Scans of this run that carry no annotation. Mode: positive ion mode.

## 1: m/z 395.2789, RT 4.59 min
107.0857 569
109.1017 787
145.1086 402
151.1119 391
159.0826 452
161.1310 413
162.0954 402
163.0813 424
165.0899 396
169.0910 413
169.1205 597
190.1279 541
193.1574 396
227.0879 441
232.1785 396
241.2059 430
253.1275 463
332.2876 402
337.1011 447
369.1935 407
377.2679 899
377.3206 447
378.2741 502
381.2879 424
392.3202 402
393.2192 999
393.2589 876
395.2756 603

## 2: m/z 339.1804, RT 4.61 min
93.0694 111
105.0356 70
110.0691 75
116.8396 71
123.1208 67
125.0983 77
139.0493 85
149.0595 592
149.0820 78
152.1422 79
155.0665 71
155.1100 79
172.1390 68
173.1194 257
175.1224 68
179.1117 68
211.0957 240
213.1194 72
234.1298 77
259.1717 67
292.2248 89
308.1353 77
321.2114 82
323.1864 87
323.2244 91
337.1051 999
337.1461 125
339.1844 84

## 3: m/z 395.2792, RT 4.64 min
95.0862 483
109.1015 464
123.0436 419
125.0939 709
149.0952 722
161.1336 477
169.1266 419
183.1094 438
195.1286 464
196.1303 483
204.0593 412
225.1297 438
238.1772 451
277.2134 670
293.1810 438
295.2200 999
304.1737 425
335.1958 432
359.2199 412
359.2546 477
360.3142 509
377.2737 831
379.2096 599
379.2456 483
393.2131 516
393.2243 709
393.2344 580
393.2658 451

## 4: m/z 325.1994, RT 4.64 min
83.0851 436
99.0440 443
100.0813 464
112.0866 506
119.0827 514
124.0843 500
141.0701 450
149.0611 999
155.1062 500
159.1024 520
163.1166 492
169.1011 457
179.1436 500
181.1580 450
194.1283 478
208.1000 464
233.1514 443
255.1043 443
273.1477 471
280.1968 584
286.7262 577
289.1818 725
291.1573 830
291.1992 753
307.1863 542
307.2447 464
309.2071 520
325.2042 971

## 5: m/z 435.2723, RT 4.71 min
98.1027 41
110.1042 52
141.1341 49
171.1001 71
173.0794 41
181.1556 46
187.1112 75
201.1200 42
221.0920 53
225.1479 42
227.1286 153
229.1479 72
233.1609 47
237.1663 45
243.2137 43
245.1417 64
319.1850 71
335.1766 67
337.1060 42
399.2366 220
399.2852 47
400.2464 80
405.3286 47
416.2223 49
417.2655 69
419.2830 45
433.2549 185
435.2718 999

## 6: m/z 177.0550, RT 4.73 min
77.9980 151
116.9796 225
119.0527 188
141.0881 348
148.9742 78
149.0251 999
150.0229 280
151.1218 215
158.0040 509
158.0640 174
159.9666 197
167.0340 596
168.0434 170
171.0302 261
177.0529 614

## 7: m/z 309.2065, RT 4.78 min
99.0837 393
105.0689 400
121.0322 535
125.0963 374
131.0938 400
141.0905 419
147.1201 406
149.1372 393
151.0410 483
161.0896 445
163.0838 425
163.1115 367
173.1369 445
183.0682 393
190.1196 541
205.1571 393
210.1152 400
211.1711 999
235.1416 387
239.1787 393
275.1994 670
291.1969 619
292.1917 406
295.1895 419
306.9608 387
307.1559 419
307.1859 644
309.2090 935

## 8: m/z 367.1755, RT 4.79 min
78.0101 28
96.0497 26
105.0333 468
106.0365 58
111.0800 28
113.0537 26
147.1765 30
149.0600 650
150.0617 55
158.8041 28
173.1340 28
175.1328 27
199.0922 27
201.1114 999
202.1172 44
211.0953 78
221.1477 27
245.1400 74
247.1767 34
288.0909 27
331.1898 33
347.1686 27
348.2583 49
349.1897 27
353.1977 28
365.1364 242
365.1960 57
365.2253 33

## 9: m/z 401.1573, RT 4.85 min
95.0514 94
118.0837 107
121.0985 99
129.0534 70
163.1167 74
173.1185 79
188.0940 67
193.1243 132
201.0466 68
201.1114 70
209.1107 65
213.1138 121
219.1748 68
230.1391 73
239.1509 63
257.0194 64
269.1448 66
289.1821 67
347.2645 65
365.2279 69
367.2462 67
383.2269 74
383.3009 63
385.2201 65
390.1848 71
399.2537 86
399.3054 115
401.1593 999

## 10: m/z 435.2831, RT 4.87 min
96.0833 69
107.0845 61
121.0436 97
125.0980 68
127.1187 72
128.0797 61
135.1186 108
139.0494 245
149.0225 63
149.1293 65
161.0946 85
182.0690 73
233.0762 92
245.1436 87
247.1821 67
269.1330 94
279.2337 76
305.2278 63
317.1649 68
323.1366 67
398.2242 73
399.2397 86
403.7012 64
415.2258 137
418.2835 62
433.2198 82
433.2558 344
435.2805 999

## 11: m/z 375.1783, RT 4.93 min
107.0845 59
109.1079 54
113.9082 63
118.0655 49
119.0851 49
121.1022 53
123.0812 52
125.0952 95
127.1097 55
130.0490 53
133.0997 60
149.0602 53
162.0978 50
164.0321 49
164.0779 54
181.0753 51
185.1169 51
189.0965 53
191.1049 49
205.1600 50
223.1272 72
249.1833 51
297.1771 56
311.1859 86
331.2013 52
339.2408 54
340.2350 49
375.1782 999

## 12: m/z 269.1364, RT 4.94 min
99.0817 140
105.0415 132
111.0412 147
111.1166 129
121.1035 125
121.9744 185
123.1165 118
133.0997 116
149.0563 120
153.0878 138
157.1205 100
158.1213 138
167.1168 132
169.0651 98
181.1238 127
183.1354 114
210.9661 127
211.1300 127
223.1331 105
223.1687 134
243.0617 114
249.1770 98
250.9404 143
251.1231 116
251.1996 198
267.1626 100
267.3250 107
269.1387 999

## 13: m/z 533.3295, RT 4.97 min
111.0788 530
125.0954 576
154.1372 427
165.0864 344
167.1090 339
184.0704 595
217.1450 530
233.0774 395
235.1408 367
245.1406 451
261.1075 469
275.1779 344
275.1993 367
316.2804 390
319.2001 339
337.1085 544
355.2114 451
374.2268 362
387.2389 669
393.2356 353
459.2968 339
477.2805 344
495.3310 548
497.3165 344
517.3113 358
518.3220 423
531.2922 999
531.3566 776

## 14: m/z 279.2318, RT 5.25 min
99.0856 211
105.0333 198
105.0679 385
117.0654 167
119.0785 153
121.1039 249
122.1018 181
125.0940 222
132.0880 164
135.1158 205
137.1014 198
149.1317 205
153.0853 170
175.1068 174
177.1275 157
181.1528 232
183.0628 191
186.1091 280
192.0954 218
204.0936 177
205.1115 181
214.0493 198
218.1138 160
221.0771 160
233.1344 235
246.1114 164
263.1635 191
279.2343 999

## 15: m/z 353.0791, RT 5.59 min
109.1016 371
123.1143 262
125.0940 262
137.0968 267
145.1053 282
149.0613 292
155.1087 282
164.1034 311
167.1091 287
183.1597 267
189.1136 317
203.1066 267
209.1326 391
223.1272 287
225.1091 272
235.2182 317
238.1438 311
261.2195 277
276.1458 292
278.2209 272
293.0861 317
293.2188 346
328.2991 272
333.2121 267
335.1926 267
351.2099 519
351.2504 321
353.0824 999

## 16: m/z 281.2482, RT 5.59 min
87.0804 603
93.0695 551
95.0863 534
109.0601 456
111.1187 482
125.1341 508
137.1317 491
139.0401 706
153.1640 500
165.1273 491
179.1519 482
182.1549 482
185.1477 551
197.1552 500
205.0974 474
206.1634 577
216.1864 534
223.2073 474
235.1684 474
237.1841 482
245.2204 474
245.2453 465
247.2103 456
263.1650 999
263.2069 844
264.2431 491
265.2588 603
281.2507 663

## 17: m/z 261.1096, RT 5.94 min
105.0637 122
113.0589 140
117.9056 111
121.1064 98
127.1140 89
129.1007 36
137.0966 122
149.9629 134
157.0256 129
160.9884 142
183.1724 142
207.1387 207
209.1536 102
218.1546 122
227.1623 149
227.2072 102
243.2132 91
244.2187 125
244.2404 56
245.1515 134
245.2324 105
258.8644 111
261.1103 999

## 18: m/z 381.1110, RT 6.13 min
91.0537 92
95.0872 123
99.0799 111
105.0328 113
115.8643 142
123.0395 87
135.0795 82
165.0982 87
173.1006 90
175.0150 87
201.1512 82
205.1887 97
219.1781 101
265.1782 97
283.1668 87
284.0774 102
291.1906 83
311.0601 99
319.2632 92
322.3214 90
339.1643 83
355.8306 89
361.2355 94
362.2261 90
365.2780 115
379.2439 134
379.2835 97
381.1118 999

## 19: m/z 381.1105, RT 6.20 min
105.0312 105
119.0871 172
121.1000 207
132.0651 149
142.0967 92
165.0774 90
178.0121 121
195.1239 88
196.1192 157
199.1176 105
211.8706 101
213.1485 94
215.1848 161
221.1420 121
226.0732 96
239.0002 98
262.2498 98
280.2036 92
291.1542 136
349.3018 142
350.3056 88
351.3258 115
355.1927 103
362.2992 92
363.2626 92
363.3091 163
379.3263 103
381.1097 999

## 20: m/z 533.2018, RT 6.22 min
105.0341 159
107.0846 85
117.1064 80
118.0850 123
149.0609 142
160.9888 150
163.0740 330
205.1174 83
245.1582 83
277.2169 118
283.1029 86
295.0940 115
311.2653 134
362.1271 999
363.1368 129
381.0930 91
399.1109 149
435.2299 103
501.3268 85
503.1368 140
504.1389 80
514.4568 81
515.3492 107
521.1458 83
522.1490 120
530.3902 96
531.3228 89
531.3608 168

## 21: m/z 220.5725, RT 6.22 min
105.0327 999
110.1027 187
111.0433 290
137.0596 392
160.9938 233
163.0758 982
164.0805 227
179.0056 340
182.8102 290
185.0829 380
197.0125 301
199.0197 204
200.9763 91
201.1880 352
209.0638 187
215.0273 193
217.0290 267
217.1110 85
218.0434 449
218.0668 358

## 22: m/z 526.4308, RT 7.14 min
89.0583 75
99.1149 59
105.0354 70
133.0855 278
149.0619 62
175.1476 35
177.1121 159
179.1280 35
183.2118 39
195.1194 70
221.1396 50
227.1632 40
227.2418 51
233.0771 53
245.8216 36
271.2624 49
315.2838 82
327.2014 156
507.3770 41
509.4063 680
510.4090 237
511.4149 58
523.2764 39
523.3607 39
523.4183 49
523.8525 47
524.3597 39
526.4308 999

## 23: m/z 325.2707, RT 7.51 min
95.0824 117
98.1066 112
107.0853 146
109.0974 108
111.0411 105
111.0767 132
133.0997 114
150.0994 126
151.0922 112
151.1435 107
153.1270 112
165.0775 105
166.1314 107
167.1141 151
173.1289 105
202.1331 108
209.1539 107
219.2104 142
237.2146 133
239.1663 116
245.2233 151
269.1350 146
277.2220 183
278.2241 126
279.2319 286
280.2131 114
283.2599 108
325.2717 999

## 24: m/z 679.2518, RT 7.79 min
89.9435 41
149.0649 42
149.1269 30
155.1013 37
172.0819 33
199.1346 31
248.2147 31
254.1563 40
262.1889 32
307.1560 39
309.2831 110
311.2210 31
313.7123 32
325.1983 41
327.7592 34
337.1044 545
338.1080 107
341.1730 31
347.2507 31
365.1366 999
366.1381 288
367.1435 52
367.2844 80
504.3176 34
676.4678 33
677.4548 60
677.4700 32
677.4883 80

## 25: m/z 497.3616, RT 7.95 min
89.0598 192
93.0678 205
111.0413 165
149.0602 530
149.0789 210
177.0881 181
186.1339 170
187.1142 195
187.1495 341
193.1966 176
200.1404 168
203.1211 176
211.0819 181
225.1273 205
232.1667 197
313.2730 410
381.2767 871
382.2879 506
423.2932 186
439.3216 213
447.3456 181
455.3540 221
479.3875 237
480.3917 170
480.4221 216
494.1961 173
495.3661 823
497.3604 999

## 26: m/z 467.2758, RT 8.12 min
92.9450 121
97.0973 105
133.0838 290
134.0855 114
137.0922 95
149.0589 196
151.1461 93
157.1007 105
163.1169 106
177.0932 112
182.1282 123
193.1246 286
197.1425 93
215.0715 110
251.2020 118
255.2287 114
283.1833 93
398.3793 93
405.3328 103
413.3723 103
431.3297 164
447.3073 93
449.3065 110
449.3648 101
450.3943 101
451.3646 146
465.3598 256
467.2767 999

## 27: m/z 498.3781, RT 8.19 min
85.9930 40
97.0678 38
105.0338 66
117.0934 41
120.9623 36
121.1263 47
146.1079 38
149.0599 999
150.0627 110
167.1057 60
177.0878 41
182.1280 41
191.1042 72
209.1174 100
211.0921 46
216.1366 43
217.1080 36
217.1314 36
227.1268 51
257.2108 38
299.1487 97
459.3206 39
465.3566 212
466.3628 65
482.3479 53
483.3598 44
496.3142 39
498.3795 172

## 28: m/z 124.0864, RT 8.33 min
92.8759 84
124.0875 999

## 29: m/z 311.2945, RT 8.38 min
83.0844 477
85.1014 639
95.0825 513
99.0778 558
107.0856 558
109.0996 567
125.0963 792
135.1260 720
139.9699 576
149.1331 567
153.1641 594
157.1231 504
163.1474 756
177.1640 612
179.1759 486
185.1556 522
199.1703 594
208.1778 495
227.2017 549
234.2215 513
247.2372 639
254.1437 558
270.2692 513
293.1995 486
293.2817 576
294.2942 513
309.2289 522
311.2912 999

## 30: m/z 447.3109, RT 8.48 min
95.0872 37
97.0627 21
105.0342 63
106.0345 37
111.1161 21
133.0842 22
137.1315 35
143.1039 57
149.0600 999
150.0611 160
177.1617 27
183.2079 22
199.1765 22
207.0604 24
211.0959 33
211.1218 23
219.2124 56
237.2204 22
238.2172 22
267.1070 29
269.2457 23
281.2477 525
282.2500 107
283.2568 28
343.1595 26
444.3278 37
445.2320 145
445.3284 240

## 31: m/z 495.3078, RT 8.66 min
95.0487 108
95.0882 108
121.0847 104
124.0778 121
125.0562 94
129.0918 88
133.0882 93
135.1185 108
139.1197 115
147.1140 85
149.0945 107
150.0653 99
153.0508 91
185.1179 105
207.1463 112
223.1686 108
250.2669 93
261.1147 90
270.9774 91
283.1896 104
284.2644 141
313.2404 87
325.2805 87
452.3575 91
481.3627 99
492.3653 144
493.3855 152
495.3091 999

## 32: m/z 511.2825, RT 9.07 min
105.0742 37
107.0847 39
129.1168 38
133.0830 38
138.1136 56
142.9388 999
144.9361 57
149.0663 37
160.9490 68
167.0501 42
171.1212 37
179.0988 38
183.1060 77
211.1252 47
229.0784 40
237.1818 43
239.8104 44
267.1726 40
297.2528 46
364.8676 39
365.1370 48
390.2914 39
468.1105 37
470.8283 41
488.7270 41
490.4424 42
505.8593 51
511.2849 172

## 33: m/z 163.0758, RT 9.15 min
93.9595 28
105.0335 577
106.0360 211
114.9544 277
147.0779 244
149.9509 192
155.9317 267
163.0779 999

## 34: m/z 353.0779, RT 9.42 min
80.9502 288
147.0152 319
158.9648 227
163.0737 306
189.1315 239
195.1019 362
216.9206 190
218.9189 282
226.9530 257
244.9621 276
256.1217 288
283.1497 264
284.1541 251
285.2844 257
292.2019 221
300.0832 374
309.2148 251
311.1894 294
317.1332 257
333.2022 178
334.1635 251
334.1962 251
334.2906 270
335.3055 300
337.2337 227
338.1689 141
351.2146 999
353.0770 282

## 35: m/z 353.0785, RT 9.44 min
111.0786 166
113.0735 266
124.0664 248
125.9645 243
147.1233 279
158.9593 130
168.0350 211
172.0032 216
175.0327 279
182.2054 27
209.1333 248
216.9240 369
217.0811 130
219.0537 203
233.0176 171
269.1214 220
270.9899 135
271.1371 230
282.8546 122
283.1489 149
292.1366 122
305.2038 230
306.0970 130
334.3043 252
351.1187 472
351.2136 729
353.0790 999

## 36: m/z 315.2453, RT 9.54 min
80.9780 101
91.0927 77
105.0754 185
106.0812 86
124.1348 33
149.1177 999
150.1211 60
151.1216 57
151.1387 20
154.0737 52
200.9414 80
239.2192 79
245.1567 88
255.2181 75
255.2544 96
256.2528 74
269.9512 74
270.9615 75
271.2627 75
281.2754 80
299.2565 74

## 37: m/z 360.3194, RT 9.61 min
96.9619 29
97.0873 20
105.0742 200
125.1062 23
127.1246 22
163.1382 999
164.1425 124

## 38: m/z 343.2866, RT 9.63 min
81.9502 86
105.0723 364
107.1215 143
108.0040 137
127.1248 91
159.1284 93
163.1387 999
164.1454 200
175.1818 139
189.1902 112
191.0846 155
210.1727 164
210.2390 130
212.1343 116
218.9969 171
233.1590 102
251.1531 116
262.2506 116
267.2616 118
299.3135 91
303.3445 134
309.3241 91
311.3332 132
311.3577 86
325.4017 127
341.3183 125
341.3649 93
341.3916 369

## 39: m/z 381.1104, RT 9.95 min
106.9485 558
107.9711 441
158.9624 367
159.1002 543
166.0983 419
173.1658 456
174.9322 720
203.1322 529
204.0711 375
213.1140 426
230.0421 514
236.0993 345
237.1450 433
242.9211 999
243.9439 419
249.1521 632
254.1450 441
254.8160 456
256.2046 441
274.1578 543
279.1381 477
298.2372 419
319.1650 727
341.1806 536
342.1579 382
365.2701 500
378.2433 470
379.1989 529

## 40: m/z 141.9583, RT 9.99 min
84.9564 234
87.9506 390
97.0697 425
97.9665 383
98.0101 135
99.0519 539
101.0741 397
106.9405 326
108.9583 390
112.9575 567
113.9675 418
114.9628 383
117.9380 347
118.9506 383
122.0248 347
125.9848 999
131.9737 361
133.9750 439
139.9932 631
141.9545 361

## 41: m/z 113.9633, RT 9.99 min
87.0543 173
90.9454 116
101.9152 158
103.8812 57
111.0144 403
113.9638 999

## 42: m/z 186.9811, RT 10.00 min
86.9449 614
100.9583 605
105.0352 447
113.1287 438
114.9521 386
116.9520 911
116.9815 666
117.9553 806
118.9635 631
124.0888 421
128.9607 421
133.9311 482
134.9615 421
141.0890 394
143.1079 412
143.9581 377
145.9531 605
145.9709 491
150.9431 438
153.1073 648
160.9557 386
162.9745 526
163.9664 999
164.9726 473
168.1177 482
169.0830 403
180.0361 605
181.9735 833

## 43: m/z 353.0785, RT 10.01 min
117.0030 177
123.0415 151
141.1859 26
147.0922 151
153.0557 26
163.1015 202
173.1551 215
176.1130 164
212.9745 241
213.0006 310
219.0776 190
224.0514 254
227.0607 151
230.1446 340
234.0843 202
255.1362 142
257.8773 190
279.3458 224
284.0533 177
299.8489 168
303.1908 168
303.9243 220
321.1991 69
334.2904 245
336.1757 190
351.1321 142
351.2204 220
353.0790 999

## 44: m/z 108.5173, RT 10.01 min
78.8940 133
84.9162 62
86.0022 138
87.0031 999
89.0089 118
89.9416 107
90.9484 120
96.0082 266
98.0148 477
98.9214 52
99.0144 131
100.0953 122

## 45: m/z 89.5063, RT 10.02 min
77.0004 136
77.9961 125
79.0166 572
87.0038 999
88.0028 141

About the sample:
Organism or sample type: Homo sapiens
Acquired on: maXis
Preparation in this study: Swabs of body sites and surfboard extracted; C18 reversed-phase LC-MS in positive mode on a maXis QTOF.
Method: C18 reversed phase, positive mode, maXis
Material: skin swab: Chest
Data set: Surferbiome Ireland
